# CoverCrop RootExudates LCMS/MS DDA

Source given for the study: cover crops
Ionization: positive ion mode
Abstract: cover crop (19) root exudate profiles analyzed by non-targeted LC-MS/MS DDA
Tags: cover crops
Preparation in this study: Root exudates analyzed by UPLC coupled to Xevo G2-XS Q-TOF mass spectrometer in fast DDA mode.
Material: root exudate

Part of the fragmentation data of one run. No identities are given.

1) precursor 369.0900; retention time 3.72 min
msms = {91.056: 100, 91.064: 13, 113.025: 11, 119.049: 11, 136.080: 8, 147.048: 18, 175.040: 61, 195.022: 10, 207.066: 60, 208.075: 9, 210.137: 9, 252.176: 9, 275.132: 9, 340.096: 9}

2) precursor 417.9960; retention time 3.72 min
msms = {99.056: 36, 130.054: 48, 145.058: 100, 145.067: 81, 146.064: 26, 153.066: 23, 181.062: 18, 199.072: 70, 207.247: 18, 210.014: 78, 243.043: 45, 243.056: 23, 257.136: 17, 274.102: 17}

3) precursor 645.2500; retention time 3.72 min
msms = {251.092: 100, 252.093: 8, 645.245: 11}

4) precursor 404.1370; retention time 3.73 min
msms = {91.054: 73, 91.061: 41, 110.071: 13, 110.076: 19, 125.076: 16, 130.047: 13, 132.109: 12, 141.017: 21, 193.087: 100, 193.098: 17, 226.133: 14, 262.127: 21, 345.127: 17, 345.152: 19}

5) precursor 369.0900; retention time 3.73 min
msms = {70.065: 16, 91.055: 77, 128.070: 36, 141.016: 18, 147.048: 17, 171.107: 13, 175.040: 100, 197.103: 14, 207.067: 87, 235.119: 15, 281.088: 15, 308.094: 16, 323.079: 15, 366.262: 14}

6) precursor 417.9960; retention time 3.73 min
msms = {99.058: 18, 107.996: 36, 127.052: 27, 130.054: 29, 135.087: 19, 145.060: 100, 145.069: 56, 199.077: 49, 210.012: 83, 210.028: 34, 243.199: 21, 256.103: 25, 275.111: 20, 359.125: 31}

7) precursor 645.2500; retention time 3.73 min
msms = {217.125: 4, 251.094: 100, 252.092: 4, 252.105: 6}

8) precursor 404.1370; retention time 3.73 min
msms = {86.097: 81, 91.057: 72, 112.121: 39, 130.056: 64, 132.104: 42, 155.094: 39, 157.132: 43, 193.085: 100, 193.094: 90, 238.090: 41, 280.144: 73, 301.138: 54, 305.150: 40, 387.157: 43}

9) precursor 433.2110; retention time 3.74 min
msms = {70.063: 8, 84.084: 12, 120.081: 19, 144.101: 12, 189.122: 8, 217.134: 100, 233.171: 17, 243.081: 9, 245.132: 50, 289.179: 10, 290.086: 8, 330.180: 12, 416.189: 9, 433.205: 22}

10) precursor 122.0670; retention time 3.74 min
msms = {65.040: 4, 66.046: 4, 69.033: 6, 77.041: 27, 79.055: 51, 81.058: 4, 81.071: 22, 94.031: 4, 106.065: 92, 107.054: 23, 107.074: 100, 108.054: 7, 120.073: 7, 120.081: 18}

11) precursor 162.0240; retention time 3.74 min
msms = {77.042: 5, 89.038: 19, 89.045: 7, 90.045: 9, 91.054: 10, 92.052: 10, 105.071: 5, 116.050: 100, 118.067: 5, 128.046: 5, 129.070: 6, 130.073: 9, 144.046: 68, 146.102: 6}

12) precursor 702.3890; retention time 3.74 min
msms = {211.145: 9, 221.080: 8, 284.138: 8, 312.192: 14, 351.101: 8, 397.295: 6, 453.192: 6, 470.255: 9, 488.271: 100, 488.290: 25, 489.267: 19, 489.284: 13, 559.858: 6, 568.121: 12}

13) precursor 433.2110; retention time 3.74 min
msms = {70.065: 17, 84.080: 31, 120.079: 31, 120.089: 15, 144.103: 27, 200.155: 12, 217.133: 100, 217.146: 25, 233.166: 32, 245.129: 29, 245.138: 13, 347.130: 12, 361.099: 14, 433.212: 25}

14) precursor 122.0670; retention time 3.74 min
msms = {77.040: 43, 79.055: 53, 79.060: 17, 92.049: 7, 95.049: 6, 95.089: 5, 104.054: 7, 106.066: 100, 107.050: 7, 107.059: 5, 107.070: 26, 107.079: 25, 120.006: 7, 120.084: 16}

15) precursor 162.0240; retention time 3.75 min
msms = {77.040: 13, 89.039: 32, 91.058: 12, 93.075: 14, 103.061: 13, 116.049: 96, 116.058: 28, 117.053: 18, 118.069: 19, 131.066: 14, 132.081: 23, 144.048: 100, 145.054: 14, 146.094: 24}

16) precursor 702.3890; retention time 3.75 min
msms = {147.121: 14, 165.068: 10, 221.081: 85, 222.095: 40, 260.123: 11, 312.198: 30, 470.271: 12, 488.271: 100, 489.267: 22, 643.238: 81, 644.250: 14, 673.311: 11, 685.246: 10, 702.394: 33}

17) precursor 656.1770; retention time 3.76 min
msms = {332.087: 13, 494.138: 100, 495.144: 18}

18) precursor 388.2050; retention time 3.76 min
msms = {70.064: 8, 84.081: 100, 86.100: 11, 127.042: 11, 135.033: 10, 144.102: 63, 144.110: 25, 145.112: 7, 152.057: 12, 232.110: 7, 246.137: 11, 270.131: 8, 270.146: 14, 271.144: 7}

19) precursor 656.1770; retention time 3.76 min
msms = {332.088: 10, 494.139: 100, 495.145: 21}

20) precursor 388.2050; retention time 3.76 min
msms = {84.082: 100, 135.028: 11, 144.102: 43, 145.104: 10, 152.058: 31, 168.045: 11, 203.053: 12, 258.156: 9, 270.136: 8, 288.145: 9, 309.189: 11, 317.057: 9, 329.110: 10, 371.182: 9}

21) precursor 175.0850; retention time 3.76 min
msms = {70.065: 27, 75.028: 26, 89.040: 35, 91.054: 72, 91.060: 35, 104.051: 28, 105.071: 32, 117.058: 37, 118.066: 43, 131.047: 30, 135.113: 30, 146.092: 94, 160.114: 100, 161.119: 31}

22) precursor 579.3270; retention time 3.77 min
msms = {169.102: 24, 169.137: 59, 197.131: 100, 221.081: 22, 231.068: 28, 247.160: 31, 275.058: 71, 312.195: 47, 365.216: 41, 383.110: 58, 402.245: 35, 436.291: 31, 464.287: 64, 464.310: 32}

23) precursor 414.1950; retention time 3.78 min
msms = {89.060: 11, 107.053: 9, 130.095: 8, 158.091: 12, 175.119: 100, 183.152: 10, 184.069: 12, 195.113: 8, 230.044: 8, 241.125: 10, 245.079: 9, 266.077: 9, 295.075: 10, 356.159: 8}

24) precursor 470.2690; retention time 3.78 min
msms = {70.068: 7, 124.081: 11, 129.102: 98, 130.051: 16, 138.097: 7, 183.148: 13, 193.106: 7, 228.161: 7, 236.166: 100, 243.175: 10, 243.192: 11, 268.086: 6, 309.240: 8, 365.166: 9}

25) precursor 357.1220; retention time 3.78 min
msms = {144.083: 14, 145.090: 13, 154.130: 20, 195.096: 100, 195.105: 72, 201.076: 14, 223.105: 12, 234.144: 12, 276.126: 11, 284.221: 12, 294.117: 11, 295.105: 16, 295.122: 14, 325.097: 16}

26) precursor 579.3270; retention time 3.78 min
msms = {116.076: 36, 152.062: 40, 166.982: 24, 169.098: 25, 173.035: 29, 183.122: 28, 231.065: 41, 275.059: 100, 383.106: 38, 401.129: 51, 409.771: 24, 496.240: 29, 536.295: 34, 579.322: 60}

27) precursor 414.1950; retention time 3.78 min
msms = {70.067: 10, 89.060: 11, 102.060: 8, 116.071: 11, 130.094: 8, 133.087: 10, 158.091: 8, 175.118: 100, 175.127: 56, 176.121: 7, 184.078: 24, 254.114: 8, 308.196: 9, 397.186: 8}

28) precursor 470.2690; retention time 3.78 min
msms = {84.081: 12, 122.098: 11, 129.103: 100, 160.072: 17, 165.105: 10, 178.103: 9, 210.154: 9, 211.150: 10, 228.176: 10, 236.163: 61, 236.175: 24, 260.194: 12, 309.219: 13, 320.205: 10}

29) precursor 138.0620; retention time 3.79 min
msms = {65.038: 15, 77.038: 100, 91.052: 50, 91.057: 40, 93.068: 51, 93.078: 22, 103.051: 19, 103.056: 19, 104.050: 32, 105.059: 56, 118.068: 13, 120.083: 73, 123.067: 43, 123.078: 13}

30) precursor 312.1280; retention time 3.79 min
msms = {91.053: 3, 102.093: 6, 104.110: 3, 109.070: 7, 112.112: 16, 119.085: 4, 137.099: 5, 149.130: 5, 212.072: 4, 214.133: 5, 230.083: 100, 231.083: 8, 254.156: 4, 294.194: 4}

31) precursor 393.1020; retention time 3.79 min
msms = {86.099: 44, 120.084: 34, 136.077: 29, 166.089: 27, 183.116: 22, 191.076: 33, 191.087: 100, 192.085: 30, 235.146: 29, 238.994: 26, 246.079: 24, 294.256: 27, 310.974: 28, 315.126: 33}

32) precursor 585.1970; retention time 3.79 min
msms = {145.053: 17, 166.086: 18, 192.050: 41, 192.066: 18, 282.122: 17, 358.163: 20, 423.109: 44, 440.197: 43, 451.098: 100, 462.106: 17, 470.116: 20, 504.781: 22, 511.217: 20, 567.122: 19}

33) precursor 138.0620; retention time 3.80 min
msms = {77.038: 42, 77.043: 26, 79.054: 11, 91.054: 100, 93.071: 28, 94.068: 15, 103.051: 21, 103.061: 17, 104.045: 13, 104.052: 43, 105.059: 31, 120.081: 13, 123.069: 45, 123.076: 16}

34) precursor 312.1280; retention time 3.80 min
msms = {81.070: 11, 93.069: 11, 102.089: 12, 104.107: 54, 104.115: 18, 112.111: 43, 123.077: 15, 159.080: 15, 184.076: 12, 214.127: 11, 230.082: 100, 231.084: 23, 250.101: 13, 284.068: 15}

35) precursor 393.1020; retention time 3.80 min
msms = {86.098: 50, 120.080: 51, 166.088: 75, 173.072: 23, 175.089: 19, 177.085: 25, 178.138: 21, 183.115: 39, 191.074: 35, 191.085: 100, 200.073: 48, 221.093: 35, 231.074: 27, 310.980: 25}

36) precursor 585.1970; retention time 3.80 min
msms = {192.048: 82, 205.097: 27, 211.140: 53, 275.065: 44, 296.193: 29, 318.127: 33, 342.176: 30, 373.109: 27, 423.100: 97, 440.192: 29, 451.099: 100, 454.178: 66, 495.117: 30, 567.117: 34}

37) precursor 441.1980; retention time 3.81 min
msms = {120.085: 16, 145.051: 10, 145.060: 6, 160.075: 100, 194.104: 7, 198.085: 17, 198.097: 8, 268.184: 6, 311.188: 7, 323.146: 6, 357.182: 53, 358.186: 8, 405.142: 6, 405.197: 6}

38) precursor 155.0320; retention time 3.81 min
msms = {72.938: 5, 77.040: 30, 78.036: 8, 101.040: 68, 102.038: 7, 102.049: 4, 103.056: 4, 115.053: 6, 120.081: 11, 127.056: 5, 128.050: 100, 128.059: 23, 129.060: 4, 153.049: 7}

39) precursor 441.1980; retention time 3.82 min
msms = {81.077: 13, 116.072: 8, 120.080: 26, 128.052: 11, 144.085: 10, 145.050: 16, 160.077: 100, 198.096: 11, 244.142: 8, 291.080: 9, 309.130: 11, 357.155: 8, 357.183: 37, 358.203: 10}

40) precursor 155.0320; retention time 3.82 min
msms = {72.935: 4, 75.025: 7, 77.039: 24, 101.039: 59, 101.046: 17, 102.032: 5, 102.043: 9, 102.051: 5, 103.055: 9, 113.033: 3, 115.064: 3, 128.051: 100, 128.062: 18, 129.051: 7}

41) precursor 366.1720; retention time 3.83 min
msms = {86.097: 55, 86.105: 18, 120.083: 100, 124.086: 15, 128.105: 15, 151.082: 15, 166.085: 58, 207.108: 16, 225.210: 20, 235.039: 18, 253.126: 22, 282.083: 15, 321.132: 17, 349.086: 18}

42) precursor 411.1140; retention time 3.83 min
msms = {84.083: 6, 116.075: 6, 155.124: 6, 166.072: 11, 175.089: 12, 184.081: 5, 191.082: 100, 192.077: 6, 307.124: 7, 307.134: 11, 325.144: 9, 365.206: 7, 375.117: 7, 392.155: 5}

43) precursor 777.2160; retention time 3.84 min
msms = {155.021: 1, 236.167: 1, 238.076: 1, 301.142: 1, 381.222: 1, 415.239: 1, 423.171: 1, 454.077: 1, 553.155: 16, 554.163: 1, 716.266: 1, 728.317: 1, 775.686: 1, 777.222: 100}

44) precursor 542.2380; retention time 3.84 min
msms = {70.066: 17, 84.081: 36, 144.103: 52, 186.117: 42, 207.080: 13, 288.144: 43, 363.094: 14, 369.261: 15, 396.114: 17, 396.203: 99, 397.206: 19, 398.176: 36, 416.189: 14, 434.209: 100}

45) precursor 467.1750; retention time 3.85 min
msms = {120.046: 43, 136.077: 10, 146.064: 12, 149.099: 13, 166.054: 19, 176.111: 8, 189.132: 7, 192.074: 12, 194.120: 10, 222.112: 100, 223.130: 11, 258.134: 8, 288.228: 14, 306.122: 6}

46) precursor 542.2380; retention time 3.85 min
msms = {84.078: 21, 144.100: 22, 187.064: 26, 207.069: 12, 210.117: 13, 288.147: 62, 396.193: 37, 397.203: 16, 398.181: 22, 399.186: 16, 431.247: 11, 434.208: 100, 435.214: 12, 488.767: 14}

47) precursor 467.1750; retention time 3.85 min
msms = {120.046: 43, 146.064: 10, 148.040: 14, 148.048: 7, 160.077: 7, 166.050: 10, 177.108: 8, 178.125: 15, 194.115: 7, 194.123: 8, 222.115: 100, 238.067: 10, 288.237: 13, 467.171: 10}

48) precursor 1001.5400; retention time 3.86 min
msms = {381.228: 2, 452.264: 5, 453.256: 2, 578.679: 2, 646.169: 3, 766.410: 10, 834.858: 2, 853.452: 3, 957.477: 4, 959.009: 5, 960.627: 2, 983.473: 3, 992.541: 3, 1001.533: 100}

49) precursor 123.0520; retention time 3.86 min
msms = {67.054: 5, 77.039: 47, 78.039: 8, 78.048: 6, 79.054: 23, 80.053: 4, 89.040: 5, 91.051: 9, 105.069: 9, 107.046: 35, 107.052: 100, 108.054: 41, 108.061: 51, 121.104: 8}

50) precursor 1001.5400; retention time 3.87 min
msms = {299.069: 7, 369.130: 4, 430.177: 3, 438.278: 3, 470.296: 3, 610.304: 4, 634.144: 4, 634.176: 5, 677.129: 4, 695.829: 8, 718.266: 3, 751.348: 6, 790.893: 3, 1001.532: 100}

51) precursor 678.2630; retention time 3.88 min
msms = {251.091: 100, 252.101: 7}

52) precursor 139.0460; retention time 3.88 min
msms = {63.031: 42, 80.975: 42, 85.037: 83, 86.017: 39, 87.025: 77, 91.059: 100, 93.058: 83, 95.047: 67, 97.028: 61, 99.010: 48, 99.047: 41, 113.038: 83, 124.049: 65, 125.045: 41}

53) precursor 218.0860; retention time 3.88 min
msms = {79.060: 6, 128.055: 7, 130.075: 6, 132.079: 7, 146.098: 27, 147.101: 14, 160.113: 7, 161.085: 12, 174.088: 28, 174.098: 10, 175.100: 100, 175.109: 21, 176.108: 16, 191.081: 6}

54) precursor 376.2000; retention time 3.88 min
msms = {84.081: 100, 84.089: 36, 86.098: 54, 116.075: 17, 120.082: 32, 120.089: 31, 144.102: 90, 189.116: 11, 244.102: 13, 278.198: 12, 288.143: 20, 299.120: 13, 318.091: 17, 332.078: 20}

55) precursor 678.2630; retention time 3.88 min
msms = {251.093: 100, 252.090: 4, 252.104: 5, 531.164: 3, 546.134: 5}

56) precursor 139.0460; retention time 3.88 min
msms = {56.966: 16, 67.019: 19, 80.976: 17, 82.063: 18, 85.028: 34, 91.051: 62, 91.059: 21, 99.013: 17, 106.071: 36, 107.016: 17, 107.052: 17, 110.055: 16, 113.042: 100, 122.052: 18}

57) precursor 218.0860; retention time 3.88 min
msms = {91.053: 9, 91.059: 8, 129.071: 8, 132.084: 17, 145.096: 7, 146.099: 76, 147.099: 7, 161.082: 13, 162.091: 17, 174.093: 31, 175.098: 100, 175.108: 34, 176.109: 27, 218.085: 15}

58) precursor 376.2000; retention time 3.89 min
msms = {84.078: 31, 84.083: 100, 86.096: 10, 116.075: 18, 120.082: 29, 127.045: 6, 130.103: 7, 144.102: 86, 172.141: 6, 182.085: 6, 187.063: 7, 252.109: 6, 270.134: 12, 330.097: 6}

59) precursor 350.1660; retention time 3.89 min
msms = {86.097: 100, 120.079: 49, 120.086: 23, 123.083: 20, 157.137: 24, 166.084: 30, 166.095: 30, 233.071: 26, 233.142: 25, 251.079: 32, 280.083: 20, 281.082: 26, 283.102: 18, 303.035: 19}

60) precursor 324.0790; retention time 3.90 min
msms = {117.060: 27, 118.067: 30, 130.066: 60, 146.055: 43, 146.062: 100, 146.072: 25, 158.060: 53, 172.081: 23, 184.079: 23, 212.074: 53, 224.068: 26, 240.068: 22, 242.171: 23, 307.129: 22}

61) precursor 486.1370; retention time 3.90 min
msms = {130.064: 89, 130.072: 43, 131.054: 40, 132.046: 59, 146.063: 39, 216.068: 76, 226.091: 37, 242.083: 56, 260.093: 44, 270.075: 32, 288.088: 54, 324.103: 41, 324.114: 100, 374.182: 38}

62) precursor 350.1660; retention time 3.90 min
msms = {86.099: 58, 120.078: 27, 120.084: 52, 147.049: 28, 157.137: 36, 166.090: 79, 237.060: 29, 250.152: 44, 262.068: 100, 268.072: 77, 268.086: 31, 290.060: 35, 306.097: 30, 308.068: 60}

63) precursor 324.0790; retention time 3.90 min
msms = {107.089: 18, 130.059: 18, 130.067: 34, 132.053: 30, 146.059: 100, 158.056: 17, 163.041: 20, 171.079: 16, 184.086: 19, 198.055: 26, 204.067: 18, 212.075: 41, 224.080: 23, 281.087: 38}

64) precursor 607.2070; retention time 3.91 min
msms = {112.086: 3, 112.098: 3, 175.132: 3, 181.048: 5, 201.098: 3, 268.090: 3, 411.151: 100, 412.154: 9, 412.173: 7, 500.241: 3}

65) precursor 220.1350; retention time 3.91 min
msms = {99.077: 32, 105.071: 18, 115.058: 25, 121.048: 23, 121.090: 40, 122.098: 100, 135.101: 19, 139.050: 19, 158.097: 17, 160.109: 19, 160.121: 20, 163.053: 20, 165.070: 20, 175.123: 52}

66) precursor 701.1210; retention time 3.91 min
msms = {174.061: 1, 383.117: 2, 423.100: 2, 451.102: 12, 452.096: 1, 469.114: 3, 539.132: 1, 567.109: 14, 568.119: 2, 585.123: 11, 586.122: 2, 643.239: 2, 643.261: 1, 701.131: 100}

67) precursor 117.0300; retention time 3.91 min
msms = {65.038: 6, 77.039: 44, 78.034: 5, 89.037: 100, 89.044: 58, 89.050: 13, 90.048: 69, 91.054: 50, 115.052: 11, 115.060: 7}

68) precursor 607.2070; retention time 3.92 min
msms = {112.092: 4, 175.122: 5, 189.124: 5, 201.096: 5, 207.065: 4, 268.086: 5, 398.199: 4, 411.150: 100, 411.177: 7, 412.157: 11, 412.176: 8, 519.023: 4, 589.101: 6, 589.232: 6}

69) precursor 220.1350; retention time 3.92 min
msms = {78.032: 22, 107.078: 29, 121.039: 62, 122.097: 100, 146.097: 36, 147.066: 20, 158.097: 40, 160.112: 20, 162.102: 20, 163.055: 32, 175.123: 24, 178.122: 20, 202.076: 28, 202.165: 23}

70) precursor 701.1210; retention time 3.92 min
msms = {251.104: 14, 367.173: 14, 405.100: 12, 451.101: 81, 452.110: 13, 469.120: 10, 494.698: 6, 567.112: 100, 568.114: 18, 585.103: 8, 585.127: 34, 586.111: 7, 586.134: 19, 643.240: 16}

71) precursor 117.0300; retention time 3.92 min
msms = {50.020: 4, 51.023: 8, 65.042: 6, 77.038: 37, 89.038: 100, 90.048: 48, 91.055: 63, 92.055: 5, 115.054: 25}

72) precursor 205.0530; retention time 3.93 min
msms = {91.050: 22, 91.058: 39, 115.058: 31, 118.040: 27, 123.100: 22, 124.074: 32, 134.067: 21, 144.056: 38, 144.063: 25, 145.065: 50, 159.084: 35, 164.048: 19, 164.063: 100, 165.069: 24}

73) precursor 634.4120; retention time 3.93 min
msms = {129.105: 22, 226.152: 32, 325.221: 24, 393.293: 25, 438.306: 100, 439.315: 29, 521.346: 33, 522.349: 22, 535.351: 45, 535.370: 87, 536.364: 25, 536.384: 26, 606.433: 57, 607.441: 44}

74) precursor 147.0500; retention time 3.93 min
msms = {76.035: 25, 77.038: 22, 91.055: 100, 91.061: 72, 102.038: 20, 103.057: 41, 104.064: 33, 107.049: 52, 117.070: 29, 119.083: 20, 119.090: 20, 131.048: 23, 131.056: 22, 132.057: 38}

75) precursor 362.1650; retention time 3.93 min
msms = {120.078: 12, 123.042: 8, 132.045: 8, 135.045: 11, 145.065: 9, 171.078: 16, 175.042: 25, 175.051: 8, 206.068: 8, 217.088: 12, 218.092: 9, 245.173: 8, 303.126: 100, 305.047: 11}

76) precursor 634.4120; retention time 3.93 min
msms = {175.125: 19, 213.168: 14, 226.155: 28, 325.225: 22, 353.221: 14, 393.289: 22, 438.311: 100, 466.326: 21, 492.304: 16, 492.349: 14, 521.349: 20, 535.364: 69, 606.432: 48, 616.419: 16}

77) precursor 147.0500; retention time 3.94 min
msms = {91.054: 100, 101.037: 14, 107.050: 41, 107.056: 17, 116.058: 25, 117.071: 27, 119.051: 16, 119.082: 21, 119.089: 19, 128.063: 23, 129.055: 14, 131.049: 60, 132.052: 15, 132.061: 17}

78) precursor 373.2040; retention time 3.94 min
msms = {86.098: 5, 114.092: 100, 114.101: 16, 115.079: 5, 115.093: 6, 128.076: 7, 132.105: 5, 182.155: 7, 210.154: 27, 228.162: 59, 229.173: 15, 261.133: 5, 300.166: 8, 356.206: 4}

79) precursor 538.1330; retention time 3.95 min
msms = {104.109: 4, 107.086: 4, 112.037: 7, 120.083: 5, 259.087: 5, 279.173: 4, 347.095: 100, 371.167: 4, 411.037: 4, 422.127: 4, 454.235: 5, 507.121: 4, 507.139: 25, 508.141: 12}

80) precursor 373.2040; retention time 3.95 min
msms = {105.076: 6, 114.093: 100, 115.083: 5, 127.074: 5, 130.068: 8, 182.157: 5, 210.149: 31, 214.151: 6, 228.160: 44, 259.095: 7, 273.136: 6, 284.126: 8, 300.160: 9, 356.157: 6}

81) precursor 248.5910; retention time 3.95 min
msms = {102.045: 100, 115.051: 26, 119.052: 24, 121.067: 30, 134.041: 25, 147.042: 33, 162.036: 25, 164.061: 26, 165.071: 23, 176.051: 30, 176.060: 30, 177.054: 23, 177.063: 45, 221.059: 72}

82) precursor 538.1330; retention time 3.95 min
msms = {120.083: 15, 173.129: 16, 242.084: 13, 301.201: 13, 316.720: 16, 344.168: 13, 347.092: 100, 347.114: 13, 358.207: 20, 416.772: 17, 464.182: 15, 507.132: 40, 507.150: 19, 508.142: 15}

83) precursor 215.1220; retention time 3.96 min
msms = {106.066: 31, 108.080: 34, 120.083: 29, 132.081: 44, 133.077: 46, 134.099: 80, 135.099: 32, 160.113: 80, 169.073: 56, 169.083: 24, 182.099: 54, 198.129: 100, 200.056: 26, 200.066: 42}

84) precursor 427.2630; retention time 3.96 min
msms = {70.065: 5, 72.081: 7, 72.088: 5, 86.096: 16, 116.072: 45, 136.081: 4, 185.165: 100, 186.164: 6, 186.174: 4, 213.160: 96, 214.165: 15, 215.139: 25, 306.175: 4, 411.119: 6}

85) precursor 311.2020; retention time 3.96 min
msms = {81.073: 23, 84.082: 83, 104.106: 20, 104.114: 16, 105.074: 13, 109.103: 14, 127.085: 15, 138.098: 11, 144.105: 43, 180.140: 24, 199.099: 13, 214.123: 100, 222.186: 72, 251.214: 31}

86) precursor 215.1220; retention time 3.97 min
msms = {120.082: 42, 133.074: 59, 134.098: 76, 135.106: 48, 142.071: 34, 160.110: 40, 160.119: 67, 169.081: 59, 170.070: 27, 182.093: 31, 186.135: 33, 198.129: 100, 200.055: 42, 200.128: 32}

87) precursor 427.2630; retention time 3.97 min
msms = {86.097: 15, 116.069: 35, 116.078: 17, 127.042: 5, 136.076: 10, 144.081: 5, 175.123: 6, 185.166: 100, 186.169: 12, 203.061: 9, 213.162: 94, 214.163: 11, 215.141: 39, 411.117: 6}

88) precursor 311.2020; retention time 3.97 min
msms = {81.071: 14, 84.081: 87, 119.087: 18, 144.099: 27, 144.107: 16, 174.111: 14, 180.143: 39, 199.110: 15, 214.123: 99, 222.186: 100, 223.201: 22, 230.088: 26, 250.086: 27, 251.214: 24}

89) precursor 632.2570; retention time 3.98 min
msms = {137.098: 11, 187.117: 7, 267.179: 6, 272.129: 15, 313.191: 7, 345.149: 11, 416.191: 15, 434.199: 100, 435.201: 20, 435.216: 11, 452.212: 46, 453.220: 10, 590.323: 7, 632.251: 8}

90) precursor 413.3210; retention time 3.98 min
msms = {100.108: 47, 114.093: 94, 121.100: 49, 139.076: 50, 166.125: 52, 172.039: 78, 184.134: 63, 212.213: 47, 213.197: 55, 251.110: 53, 274.177: 51, 378.310: 79, 396.179: 68, 396.330: 100}

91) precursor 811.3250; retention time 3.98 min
msms = {198.107: 1, 207.063: 3, 207.076: 1, 221.080: 4, 275.060: 1, 365.169: 2, 369.117: 2, 486.101: 1, 566.223: 1, 584.686: 1, 752.261: 17, 753.269: 4, 779.367: 1, 811.331: 100}
